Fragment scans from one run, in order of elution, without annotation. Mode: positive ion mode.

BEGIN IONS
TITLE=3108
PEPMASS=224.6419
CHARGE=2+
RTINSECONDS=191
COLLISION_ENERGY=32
207.0321 9
208.0332 12
209.0265 7
210.0127 6
227.0415 100
228.0218 15
229.0059 12
END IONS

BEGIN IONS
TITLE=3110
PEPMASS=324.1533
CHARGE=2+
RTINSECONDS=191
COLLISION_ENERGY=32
70.0652 11
72.0809 21
84.0445 14
88.0393 18
102.0548 13
112.0872 9
127.0869 16
130.0504 10
142.0863 14
148.0606 9
157.1099 7
187.1080 100
215.1028 10
259.0927 9
415.1944 12
416.1848 7
433.2046 73
434.2089 10
END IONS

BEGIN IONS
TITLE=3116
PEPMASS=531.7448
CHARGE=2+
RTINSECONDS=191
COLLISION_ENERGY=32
84.0445 2
112.0871 4
115.0869 2
126.0550 2
129.0657 2
147.0771 2
153.0653 2
166.1140 4
171.0763 3
175.1190 7
181.0601 1
230.6342 3
331.2182 2
443.2391 2
522.7428 3
531.7447 100
572.2743 2
673.3317 2
END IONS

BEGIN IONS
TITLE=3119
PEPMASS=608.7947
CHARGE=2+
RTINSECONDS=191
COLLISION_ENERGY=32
84.0444 16
84.0808 34
102.0550 25
129.1022 78
130.0499 19
140.0699 6
147.0765 21
186.1236 13
195.0761 5
213.0867 5
217.0817 7
234.1083 18
240.1358 10
241.0824 5
419.2246 6
600.2850 4
608.7949 100
618.3212 4
END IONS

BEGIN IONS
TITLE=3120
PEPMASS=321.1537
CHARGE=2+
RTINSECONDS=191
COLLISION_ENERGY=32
70.0653 100
84.0441 20
86.0966 22
88.0397 9
102.0552 11
113.0715 18
116.0709 58
220.0723 13
226.0727 10
234.5771 11
235.0797 11
255.5958 27
261.5952 9
270.5959 19
299.0941 19
313.0927 11
352.1295 11
581.2329 12
END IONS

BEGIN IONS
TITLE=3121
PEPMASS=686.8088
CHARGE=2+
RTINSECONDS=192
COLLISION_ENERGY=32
129.1024 43
184.1075 9
186.1242 16
195.0764 19
212.1031 20
240.0976 10
261.1564 10
265.0809 13
370.2133 9
445.2411 27
532.2737 10
629.7873 26
630.2869 11
677.8047 15
678.2992 18
686.8091 100
703.3369 9
946.4251 11
END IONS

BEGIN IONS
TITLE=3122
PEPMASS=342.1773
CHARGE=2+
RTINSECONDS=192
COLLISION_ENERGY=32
70.0651 36
84.0443 46
86.0965 93
102.0547 25
110.0710 71
112.0865 18
115.0866 10
132.1021 20
210.0618 22
253.6278 50
267.6233 22
276.6282 16
333.1721 100
333.6720 39
342.1737 83
397.1830 20
415.1907 16
552.2404 13
END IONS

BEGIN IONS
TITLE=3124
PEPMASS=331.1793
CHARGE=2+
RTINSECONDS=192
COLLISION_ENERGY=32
72.0806 26
84.0443 40
84.0804 19
86.0963 61
102.0547 26
129.1023 63
130.0492 15
143.1179 100
171.1138 16
183.1136 27
188.0688 13
216.1350 14
254.0811 17
258.1090 32
314.1025 25
367.2050 13
373.1693 13
491.2461 39
END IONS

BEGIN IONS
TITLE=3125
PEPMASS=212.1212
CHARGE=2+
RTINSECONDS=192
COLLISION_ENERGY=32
56.0496 29
74.0601 71
84.0442 29
98.9753 28
120.0806 35
125.0699 16
156.0808 62
168.0787 23
175.1192 42
181.9170 24
183.0677 44
184.0760 100
186.0917 21
195.0773 81
215.6151 20
305.1587 17
322.1862 75
380.1082 15
END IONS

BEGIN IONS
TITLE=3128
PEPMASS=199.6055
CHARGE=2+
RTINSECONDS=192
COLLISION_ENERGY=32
74.0966 21
84.0444 75
86.0602 31
86.0965 10
110.0716 41
130.0501 25
144.9981 11
152.1074 12
156.0778 100
168.0898 26
168.9730 13
171.0875 72
183.9117 19
184.9696 40
191.0921 59
250.1180 19
251.1534 12
269.1597 20
END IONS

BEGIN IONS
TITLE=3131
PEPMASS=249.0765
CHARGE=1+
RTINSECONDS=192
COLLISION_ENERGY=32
83.9457 1
116.9771 1
213.0566 1
231.0677 4
249.0766 100
END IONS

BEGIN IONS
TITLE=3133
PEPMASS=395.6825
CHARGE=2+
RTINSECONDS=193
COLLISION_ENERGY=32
70.0656 25
72.0812 51
84.0446 51
84.0812 36
101.0711 19
102.0553 24
110.0711 22
129.1023 100
134.0452 17
147.0779 16
181.0633 20
239.1503 20
240.1356 32
262.1422 37
337.1537 31
355.1583 41
373.1740 41
390.1949 25
END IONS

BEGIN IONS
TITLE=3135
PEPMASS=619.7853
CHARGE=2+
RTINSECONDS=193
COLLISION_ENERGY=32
102.0551 7
129.1024 11
130.0504 5
140.0717 2
147.0768 4
240.1342 2
256.0890 3
407.2010 2
424.2268 2
441.2061 2
535.2915 2
569.2658 2
610.7795 3
611.2728 5
619.7859 100
640.3054 6
768.4022 2
1005.4652 2
END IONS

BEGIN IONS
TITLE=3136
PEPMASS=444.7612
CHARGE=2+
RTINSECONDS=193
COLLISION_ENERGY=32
72.0810 5
84.0808 78
86.0966 7
101.1075 7
129.1024 100
130.0502 7
147.0765 9
185.1649 5
186.1238 20
197.1652 9
234.1083 6
242.1871 5
419.2239 7
436.2481 11
444.7614 96
548.2673 6
647.3372 13
760.4283 5
END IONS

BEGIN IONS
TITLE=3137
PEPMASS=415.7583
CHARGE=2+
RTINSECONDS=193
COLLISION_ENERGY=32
84.0448 6
84.0809 71
86.0966 6
101.1081 6
129.1024 100
130.0504 5
141.0665 5
147.0765 6
159.0777 6
186.1238 18
197.1656 9
234.1082 6
407.2429 7
415.7597 54
419.2240 5
490.2585 8
589.3312 11
702.4106 5
END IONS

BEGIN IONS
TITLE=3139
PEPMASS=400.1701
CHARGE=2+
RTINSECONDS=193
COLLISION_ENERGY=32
70.0652 100
87.0552 13
88.0392 20
98.0239 10
110.0719 5
112.0870 9
113.0711 8
116.0707 60
140.0341 14
141.0656 9
157.0605 7
196.0597 9
255.1065 8
348.1391 8
377.6576 5
386.2144 8
501.2396 11
581.2180 7
END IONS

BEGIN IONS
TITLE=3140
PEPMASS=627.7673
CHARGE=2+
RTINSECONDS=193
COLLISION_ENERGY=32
129.1024 5
276.1328 4
384.1723 3
392.6837 7
489.2012 4
489.6981 3
511.2168 4
563.7407 5
564.2398 3
596.7507 3
597.2439 5
605.7611 9
606.2481 6
610.2488 3
618.7623 7
619.2553 12
619.7509 3
627.7682 100
END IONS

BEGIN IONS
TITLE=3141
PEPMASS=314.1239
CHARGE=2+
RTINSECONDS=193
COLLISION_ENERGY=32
84.0445 28
84.0811 12
170.5504 15
182.1295 18
212.0883 15
218.0869 11
218.5810 10
227.0914 71
227.5895 20
241.0902 19
250.0953 13
282.0544 21
283.1053 11
291.6125 100
292.1164 21
300.0614 83
305.6087 36
314.1211 69
END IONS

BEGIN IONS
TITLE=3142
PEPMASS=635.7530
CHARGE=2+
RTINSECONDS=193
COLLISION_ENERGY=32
129.1021 55
147.0769 17
186.1232 11
234.1077 12
352.0217 10
510.2003 10
562.2239 19
562.7275 21
575.2323 28
584.2415 62
584.7441 32
604.7374 18
613.2468 12
613.7515 48
614.2535 19
626.7481 47
627.2529 30
635.7564 100
END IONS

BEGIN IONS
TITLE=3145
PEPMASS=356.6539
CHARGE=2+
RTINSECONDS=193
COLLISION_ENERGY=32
70.0652 100
84.0810 9
88.0394 8
93.4952 6
110.0718 7
112.0871 7
113.9520 7
116.0706 49
125.0344 12
129.1024 7
195.0406 44
291.1008 10
302.7528 6
339.6262 8
386.2055 7
481.6371 7
501.2413 9
598.2206 11
END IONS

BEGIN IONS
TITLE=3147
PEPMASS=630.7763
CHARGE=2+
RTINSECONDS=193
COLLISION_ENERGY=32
105.0638 3
110.0716 18
116.4111 4
129.0663 6
129.1030 13
151.6817 3
212.6371 4
251.1512 7
592.5945 4
608.2684 4
612.7372 6
621.7606 7
622.2495 8
630.7807 100
768.3669 4
819.3917 4
1238.5905 4
END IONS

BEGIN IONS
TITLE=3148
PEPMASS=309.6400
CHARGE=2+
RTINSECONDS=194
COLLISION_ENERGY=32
70.0653 37
74.0595 4
84.0446 12
84.0810 11
98.0602 7
110.0716 11
116.0707 14
126.0552 17
129.1021 8
130.0499 7
136.0760 17
147.0765 16
195.1124 17
213.1234 100
218.8689 5
280.4879 15
280.8212 5
292.1221 6
END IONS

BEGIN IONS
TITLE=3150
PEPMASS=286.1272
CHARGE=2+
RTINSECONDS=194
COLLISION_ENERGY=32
61.1005 13
70.0653 100
84.0446 20
84.0807 13
112.0876 21
112.1122 45
113.9466 16
116.0715 28
255.1103 25
269.1501 20
269.9781 16
END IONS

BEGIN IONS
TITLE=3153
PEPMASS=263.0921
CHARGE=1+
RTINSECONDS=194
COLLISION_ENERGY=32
60.0443 3
70.0651 4
84.9596 7
110.0714 7
130.0499 3
174.9013 6
192.9093 3
216.9925 4
231.0654 9
248.9021 7
248.9702 11
263.0920 100
END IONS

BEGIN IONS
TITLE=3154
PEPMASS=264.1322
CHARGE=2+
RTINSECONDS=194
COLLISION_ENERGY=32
53.5385 15
60.0448 43
70.0655 46
84.0452 17
86.0964 20
100.0760 25
110.0709 100
116.0718 16
166.0623 19
171.1518 29
174.0141 19
200.1273 22
246.1355 30
247.0335 27
251.1517 20
281.2367 17
469.3446 18
END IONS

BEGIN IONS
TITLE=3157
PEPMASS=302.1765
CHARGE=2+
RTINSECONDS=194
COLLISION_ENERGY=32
84.0444 16
84.0810 14
86.0965 100
101.0710 8
129.1024 46
132.1022 16
184.1082 7
212.1013 6
262.1493 6
270.1702 10
270.6615 12
271.1565 7
293.1716 44
293.6714 19
341.1821 10
437.2154 6
455.2248 16
456.2126 18
END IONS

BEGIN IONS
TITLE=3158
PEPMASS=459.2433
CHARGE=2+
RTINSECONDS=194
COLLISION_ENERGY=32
70.0649 4
74.0602 11
84.0445 5
86.0961 4
102.0547 5
203.1033 8
231.0972 4
271.1669 5
279.6761 4
335.6863 6
336.6751 5
344.1972 6
345.6789 4
402.2231 10
414.7398 6
450.7292 39
451.2308 14
459.2435 100
END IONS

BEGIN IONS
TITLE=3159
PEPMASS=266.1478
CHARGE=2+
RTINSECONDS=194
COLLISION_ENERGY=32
120.0810 100
187.1078 10
249.1236 5
317.1923 12
END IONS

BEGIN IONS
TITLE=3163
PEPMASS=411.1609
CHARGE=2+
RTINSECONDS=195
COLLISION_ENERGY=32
70.0651 8
110.0718 5
116.0711 4
340.6413 15
380.6523 5
386.2151 5
389.1660 100
389.6677 28
411.1620 5
END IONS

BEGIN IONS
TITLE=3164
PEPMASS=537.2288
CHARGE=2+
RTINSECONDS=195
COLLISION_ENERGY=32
101.0709 15
157.0971 39
185.0918 50
242.1170 12
260.1241 100
295.1449 11
347.1569 20
398.6643 14
407.6663 13
428.1758 25
519.7104 14
528.2245 16
528.7178 15
537.2238 10
556.2454 14
796.3051 13
797.3145 16
814.3297 16
END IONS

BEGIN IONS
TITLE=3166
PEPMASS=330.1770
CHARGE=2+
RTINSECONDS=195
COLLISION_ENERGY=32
84.0446 100
86.0966 32
90.0553 25
101.0713 15
102.0557 35
110.0715 16
112.0879 17
130.0503 43
147.0782 22
241.0865 21
313.1553 18
315.8917 16
321.1714 67
321.6742 35
383.1672 44
468.2502 19
496.2442 16
531.2996 17
END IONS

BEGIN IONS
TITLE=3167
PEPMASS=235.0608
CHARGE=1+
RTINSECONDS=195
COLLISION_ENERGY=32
57.0698 3
84.0550 3
179.1071 4
189.0432 5
190.9691 3
207.0508 4
217.0491 4
235.0602 100
END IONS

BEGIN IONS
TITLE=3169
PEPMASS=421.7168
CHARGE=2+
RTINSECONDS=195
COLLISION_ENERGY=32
84.0807 5
110.0714 100
129.1018 4
175.1185 4
181.1083 6
253.0930 15
357.6696 20
358.1716 5
421.7168 81
462.2464 7
577.2759 6
590.3435 9
705.3705 7
END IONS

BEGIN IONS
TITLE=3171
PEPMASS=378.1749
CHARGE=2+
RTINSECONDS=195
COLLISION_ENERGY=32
70.0653 100
72.0810 8
84.0446 10
87.0558 10
88.0392 11
96.0447 10
98.0237 12
110.0715 18
112.0877 10
113.0712 25
114.0544 8
116.0706 66
129.1027 11
141.0667 17
196.0625 11
255.1079 10
348.1401 12
501.2451 21
END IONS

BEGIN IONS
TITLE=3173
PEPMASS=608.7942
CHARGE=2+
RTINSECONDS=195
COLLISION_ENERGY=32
84.0443 6
84.0810 20
86.0961 7
102.0551 11
129.1023 35
130.0487 7
142.1101 10
147.0768 9
186.1229 7
187.1440 23
234.1088 10
240.1331 6
537.2127 12
608.7911 100
796.3061 6
805.3087 21
805.8074 14
806.3007 7
END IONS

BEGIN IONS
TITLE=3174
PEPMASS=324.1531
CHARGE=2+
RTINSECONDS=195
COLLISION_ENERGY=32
70.0653 12
72.0809 27
84.0447 15
88.0392 17
102.0554 13
112.0871 11
127.0871 14
130.0493 12
142.0860 15
148.0606 11
157.1087 7
187.1078 100
215.1035 8
259.0927 7
415.1880 11
416.1792 7
433.2042 62
434.2039 11
END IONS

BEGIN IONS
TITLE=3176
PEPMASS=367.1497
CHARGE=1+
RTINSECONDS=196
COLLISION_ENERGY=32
70.0653 39
84.0441 69
84.0805 71
102.0543 32
110.0714 100
129.1022 75
230.0808 37
247.1080 30
367.1533 25
END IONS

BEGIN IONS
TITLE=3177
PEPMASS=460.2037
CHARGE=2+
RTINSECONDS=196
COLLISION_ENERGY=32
72.0809 45
84.0444 76
84.0809 36
101.0708 19
102.0549 79
129.1022 100
130.0496 44
134.0446 23
239.1507 21
240.1343 34
259.0925 40
262.1396 47
355.1610 49
373.1729 36
383.1542 16
390.1985 20
460.2016 45
661.3144 32
END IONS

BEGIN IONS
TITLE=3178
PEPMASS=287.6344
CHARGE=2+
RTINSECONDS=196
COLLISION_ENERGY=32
84.0809 12
110.0714 43
110.0966 17
119.0484 7
136.0757 100
152.5921 47
153.0939 7
165.0548 27
166.5894 12
167.0914 7
167.1187 10
182.0812 23
195.1146 25
257.1264 62
257.6284 17
265.6398 12
304.1789 12
332.1718 22
END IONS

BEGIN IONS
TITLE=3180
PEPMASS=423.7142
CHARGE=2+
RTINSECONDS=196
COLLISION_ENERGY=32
84.0446 14
86.0965 24
101.0710 9
102.0552 7
110.0714 100
129.1020 7
130.0506 19
147.0766 22
159.0775 10
209.1047 7
284.1366 12
288.1455 8
295.1463 13
367.2109 7
395.2012 11
414.7079 9
423.7144 40
452.2249 19
END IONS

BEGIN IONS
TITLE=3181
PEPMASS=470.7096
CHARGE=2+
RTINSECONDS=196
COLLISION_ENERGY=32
84.0445 27
86.0964 100
88.0397 12
110.0712 49
129.1028 16
133.0609 13
136.0609 13
201.1237 48
213.0985 22
229.1182 11
244.0942 15
406.6770 15
462.1914 12
470.7139 33
584.2394 14
591.2965 20
591.7928 15
827.3416 15
END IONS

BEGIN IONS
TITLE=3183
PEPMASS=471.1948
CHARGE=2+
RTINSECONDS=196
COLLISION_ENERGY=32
84.0444 32
84.0810 14
86.0964 100
88.0390 15
101.0710 15
102.0554 15
110.0714 51
129.1014 19
133.0611 13
136.0607 12
201.1233 53
213.0993 22
244.0934 14
406.6747 15
462.1901 14
471.1996 46
591.2912 25
591.7978 14
END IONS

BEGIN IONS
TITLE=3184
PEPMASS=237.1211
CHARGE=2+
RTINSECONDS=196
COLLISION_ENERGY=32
73.0467 10
107.0528 11
124.0757 25
142.0864 5
163.5950 5
174.9527 8
175.1180 7
188.9702 10
192.9632 13
204.9648 15
206.9791 18
207.0320 8
207.0708 21
218.9820 9
222.9787 24
223.0634 100
228.1169 6
304.1612 7
END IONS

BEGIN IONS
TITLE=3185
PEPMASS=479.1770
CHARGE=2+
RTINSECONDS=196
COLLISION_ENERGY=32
70.0652 75
84.0441 35
84.0814 40
86.0968 18
101.0710 18
102.0553 21
105.0659 15
110.0714 81
129.1028 36
187.1442 100
188.1485 19
216.0990 15
241.0826 17
412.6650 20
414.6566 23
479.1817 72
538.2437 17
548.5861 13
END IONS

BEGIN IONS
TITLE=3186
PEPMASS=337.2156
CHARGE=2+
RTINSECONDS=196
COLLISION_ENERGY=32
72.0816 5
84.0808 100
86.0961 8
110.0715 5
129.1022 50
130.0861 9
147.1133 10
185.1651 7
197.1654 6
204.1342 25
218.8686 5
315.1655 12
328.7026 28
329.2026 7
333.1769 9
337.2176 36
432.2476 10
545.3310 10
END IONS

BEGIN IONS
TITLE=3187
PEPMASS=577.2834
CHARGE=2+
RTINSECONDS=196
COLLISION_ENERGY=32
82.0159 4
84.0444 11
84.0804 4
88.0393 7
110.0713 26
129.1026 7
133.0613 10
136.0754 8
144.0665 4
187.1432 5
209.1400 9
244.0937 5
292.1238 4
568.7545 5
577.2823 100
END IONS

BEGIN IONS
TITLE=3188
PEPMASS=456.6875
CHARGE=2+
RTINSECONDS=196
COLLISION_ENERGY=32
70.0648 16
70.7213 9
70.9685 9
84.0438 14
84.0805 18
86.0963 21
110.0715 30
129.1020 13
156.0773 18
168.2299 10
187.1425 15
456.6906 100
524.1478 10
528.4762 10
603.8320 9
END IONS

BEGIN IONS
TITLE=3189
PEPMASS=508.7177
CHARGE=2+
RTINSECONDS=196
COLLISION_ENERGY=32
84.0446 18
84.0811 34
88.0393 19
110.0715 66
112.1123 14
129.1023 100
129.1378 12
136.0766 14
159.0771 34
186.1246 24
203.0675 17
204.1365 17
261.1548 14
270.1126 24
302.8023 12
445.2406 33
478.2130 19
703.3457 42
END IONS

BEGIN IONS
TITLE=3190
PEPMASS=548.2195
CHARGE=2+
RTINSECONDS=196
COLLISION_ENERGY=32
84.0809 28
96.9414 15
107.9986 19
110.0716 33
111.6066 18
113.9430 21
129.1028 45
135.7119 17
165.6377 19
205.5339 18
548.2255 100
816.0805 18
END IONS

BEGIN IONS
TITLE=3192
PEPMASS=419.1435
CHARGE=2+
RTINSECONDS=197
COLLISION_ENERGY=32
70.0652 64
73.2338 38
82.6999 34
83.0309 37
84.0450 34
84.0806 60
86.0965 84
110.0708 100
123.7555 44
129.1011 40
182.2141 34
201.1238 39
337.1522 44
401.4127 41
END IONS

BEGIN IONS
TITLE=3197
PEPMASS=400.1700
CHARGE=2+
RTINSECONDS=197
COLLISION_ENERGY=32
67.7009 14
70.0654 100
72.0807 16
73.4585 13
84.0811 18
86.0971 16
88.0392 23
88.7415 16
110.0713 72
116.0713 47
129.1020 27
136.0780 17
140.0344 13
156.0780 28
328.8357 15
354.1150 17
END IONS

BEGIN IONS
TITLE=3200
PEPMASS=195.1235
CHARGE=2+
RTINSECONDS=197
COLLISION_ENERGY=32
69.0700 9
84.0445 29
84.0808 28
84.9599 4
86.0965 66
105.9348 8
106.5733 4
129.1023 100
130.1054 5
149.9610 13
163.1153 11
222.1239 8
240.1342 17
257.1602 7
260.1970 6
END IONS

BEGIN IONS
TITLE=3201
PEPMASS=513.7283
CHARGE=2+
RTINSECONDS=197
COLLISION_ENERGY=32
71.0688 20
84.0444 24
84.0808 62
101.0708 13
105.0661 16
110.0722 74
129.1024 86
157.0969 16
173.0925 22
284.1226 13
447.2101 13
482.7314 17
483.2184 15
491.7335 100
492.2329 42
506.9035 21
507.2326 23
720.3312 36
END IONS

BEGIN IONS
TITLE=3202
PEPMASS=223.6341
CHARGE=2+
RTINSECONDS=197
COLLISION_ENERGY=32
129.1023 5
207.0324 100
208.0325 20
209.0117 29
210.0147 6
226.0435 96
227.0216 34
228.0221 8
END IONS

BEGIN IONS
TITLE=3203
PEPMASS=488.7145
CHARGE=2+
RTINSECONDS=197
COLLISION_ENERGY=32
72.0811 25
84.0442 40
84.0808 42
102.0553 24
110.0713 26
124.0402 16
129.1021 100
130.0502 38
141.0661 45
159.0774 50
187.0711 69
239.1515 20
240.1365 24
262.1408 43
373.1745 20
424.1959 17
488.7156 57
661.3138 51
END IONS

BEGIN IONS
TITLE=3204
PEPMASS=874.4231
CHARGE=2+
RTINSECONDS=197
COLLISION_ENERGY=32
129.1024 7
142.1229 3
187.1440 23
195.0862 5
261.1570 5
372.1871 4
390.1994 3
428.1776 5
712.3792 4
758.3569 5
758.8372 5
767.3607 33
767.8505 19
768.3301 5
865.4368 5
865.9059 6
874.4157 100
1533.6531 4
END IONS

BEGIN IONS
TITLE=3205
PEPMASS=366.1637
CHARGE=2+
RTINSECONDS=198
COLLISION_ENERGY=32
70.0656 19
72.0809 31
84.0444 34
84.0808 50
86.0964 14
96.0447 25
100.0396 19
101.0712 17
129.1027 100
138.0562 17
142.0501 78
155.0816 26
199.0719 24
239.1528 21
240.1349 34
262.1414 24
344.1697 13
373.1747 17
END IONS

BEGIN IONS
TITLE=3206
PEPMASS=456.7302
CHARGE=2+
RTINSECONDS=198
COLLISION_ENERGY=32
70.0652 4
74.0600 13
84.0444 7
86.0964 7
102.0550 4
110.0714 55
112.0875 4
140.0702 6
156.0769 65
203.1027 13
231.0977 7
341.6850 7
447.7241 4
456.7303 100
516.2429 5
644.3015 5
729.3907 5
757.3840 9
END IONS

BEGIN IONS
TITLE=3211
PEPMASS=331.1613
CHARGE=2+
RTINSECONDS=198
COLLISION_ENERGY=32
70.0289 25
70.0654 38
72.0810 75
84.0444 85
98.9842 25
102.0550 58
112.8020 20
129.1029 80
130.0502 27
143.1180 29
183.1128 100
240.1373 26
262.1525 20
290.8014 22
367.2112 25
397.1808 34
467.2920 27
468.2580 32
END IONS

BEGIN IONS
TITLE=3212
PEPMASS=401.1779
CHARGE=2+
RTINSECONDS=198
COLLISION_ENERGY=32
60.0443 13
66.1068 9
70.0654 100
84.0448 20
84.0806 22
87.0552 43
88.0395 30
110.0718 78
113.3825 11
116.0701 80
120.0813 53
129.1029 28
184.0721 17
319.1678 21
384.1507 23
END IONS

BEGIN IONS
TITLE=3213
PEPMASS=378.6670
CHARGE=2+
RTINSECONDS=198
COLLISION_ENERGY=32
60.0446 10
70.0283 10
70.0652 100
84.0440 25
84.0805 34
88.0400 9
101.0715 11
105.0649 10
110.0712 37
113.0707 16
116.0707 31
120.0806 12
129.1023 33
266.2343 9
374.4312 9
430.2380 8
501.2308 11
END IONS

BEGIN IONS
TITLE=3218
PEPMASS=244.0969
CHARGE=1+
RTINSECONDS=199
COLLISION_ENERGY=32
84.0802 76
129.1010 30
165.1919 25
182.9138 25
183.9117 24
185.9100 43
191.2415 26
226.0657 100
229.9299 87
229.9988 39
END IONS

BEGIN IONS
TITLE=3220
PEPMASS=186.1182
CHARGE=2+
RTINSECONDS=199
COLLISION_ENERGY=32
69.0700 7
84.0444 30
84.0809 29
86.0964 56
106.5732 6
129.1023 100
130.1058 5
222.1239 6
240.1339 8
END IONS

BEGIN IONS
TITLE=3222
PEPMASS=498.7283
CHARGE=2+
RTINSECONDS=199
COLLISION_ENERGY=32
84.0444 14
84.0808 20
86.0965 44
88.0396 18
101.0707 12
106.0499 12
110.0715 100
129.1023 33
156.0770 17
183.1121 11
187.1446 37
200.1399 38
228.1340 11
444.4602 15
444.7091 10
592.2752 10
592.6073 16
769.3291 14
END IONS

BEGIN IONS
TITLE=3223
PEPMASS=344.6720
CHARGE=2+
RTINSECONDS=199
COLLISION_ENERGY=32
70.0651 18
84.0440 9
86.0965 38
86.1077 5
88.0392 10
110.0715 21
129.1019 7
141.1024 8
156.1016 7
158.0927 6
175.1198 7
183.1131 11
201.1236 100
202.1269 9
211.1084 6
229.1177 11
460.2265 64
461.2298 9
END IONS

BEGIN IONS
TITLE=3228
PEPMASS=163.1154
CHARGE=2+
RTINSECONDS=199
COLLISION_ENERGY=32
55.9347 19
71.9295 16
72.9372 17
84.0445 8
84.0809 15
84.9597 65
86.0965 9
89.9399 10
90.9477 13
102.9686 18
105.9349 100
107.9510 6
117.9322 6
118.9422 7
123.9455 36
129.1023 25
149.9609 20
167.9706 6
END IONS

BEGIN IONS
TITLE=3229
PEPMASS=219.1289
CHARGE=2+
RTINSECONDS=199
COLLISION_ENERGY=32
70.0654 58
84.9600 12
86.0964 69
110.0713 67
146.0578 10
187.0009 30
187.1080 54
188.9697 30
190.9960 13
205.0114 100
206.9812 70
235.1191 27
251.1492 15
260.1451 12
265.5215 9
288.1467 9
306.1550 23
324.1693 13
END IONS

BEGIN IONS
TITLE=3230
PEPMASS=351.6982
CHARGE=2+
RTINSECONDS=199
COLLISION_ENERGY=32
70.0652 17
84.0444 36
86.0964 16
102.0550 18
112.0869 11
166.1137 11
175.1190 8
222.6557 13
230.6349 7
286.1508 12
286.6451 10
287.1794 13
295.1561 49
295.6573 12
313.1686 9
342.6927 10
343.1874 10
351.6979 100
END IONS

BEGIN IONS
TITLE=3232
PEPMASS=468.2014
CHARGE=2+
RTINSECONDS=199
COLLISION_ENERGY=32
70.0653 40
72.0809 35
84.0444 33
84.0809 37
86.0966 38
101.0708 22
102.0550 34
118.0497 27
129.1026 100
183.0762 27
239.1508 26
240.1339 31
247.0926 96
262.1397 53
275.0867 43
431.1934 49
646.2859 30
661.3124 54
END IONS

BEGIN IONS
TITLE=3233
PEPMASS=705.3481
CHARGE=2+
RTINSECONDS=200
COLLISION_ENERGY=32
110.0712 10
129.0659 4
183.1127 5
200.1393 20
232.2023 5
302.7581 5
534.2708 13
534.7684 7
591.7803 8
705.3557 100
824.4466 6
939.4656 8
END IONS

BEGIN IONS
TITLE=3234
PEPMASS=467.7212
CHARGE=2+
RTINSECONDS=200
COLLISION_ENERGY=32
72.0809 31
84.0447 30
84.0809 37
101.0712 19
102.0553 26
118.0498 25
129.1024 91
183.0762 31
201.0879 26
229.0822 19
239.1506 22
240.1347 31
247.0927 100
262.1392 54
275.0877 52
373.1686 23
467.7198 29
661.3146 66
END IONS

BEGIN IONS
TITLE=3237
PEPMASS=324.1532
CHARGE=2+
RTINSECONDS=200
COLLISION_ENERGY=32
70.0653 20
72.0808 30
84.0445 17
88.0394 19
102.0550 16
110.0709 11
112.0867 12
127.0876 15
130.0491 12
142.0853 14
148.0603 11
187.1078 100
188.1116 10
215.1030 9
259.0916 11
415.1942 10
433.2018 66
434.2029 9
END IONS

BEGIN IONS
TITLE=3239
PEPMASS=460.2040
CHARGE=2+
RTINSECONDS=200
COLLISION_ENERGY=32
70.0657 60
72.0810 25
84.0447 69
84.0807 37
102.0553 41
110.0714 43
129.1023 100
130.0518 32
151.0482 41
152.0330 30
169.0589 42
240.1347 32
262.1394 38
332.1230 69
355.1602 42
378.1519 34
416.1392 27
460.2005 39
END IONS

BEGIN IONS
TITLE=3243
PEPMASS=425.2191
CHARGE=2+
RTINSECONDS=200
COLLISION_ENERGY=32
60.0447 6
74.0602 12
84.0448 6
84.0809 11
86.0965 50
106.0500 22
129.1023 23
143.1181 100
144.1211 4
171.1123 23
207.0985 8
216.1351 9
407.2068 7
407.7007 5
416.2132 8
679.3258 15
END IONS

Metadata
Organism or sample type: Homo sapiens
Acquired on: Thermo Q Exactive HF-X Orbitrap
Preparation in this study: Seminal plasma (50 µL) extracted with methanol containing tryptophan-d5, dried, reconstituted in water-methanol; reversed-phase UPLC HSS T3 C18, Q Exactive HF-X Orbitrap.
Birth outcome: Not-live birth
Clinical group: normal semen quality
Material: seminal plasma
Run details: seminal quality: NSQ
Data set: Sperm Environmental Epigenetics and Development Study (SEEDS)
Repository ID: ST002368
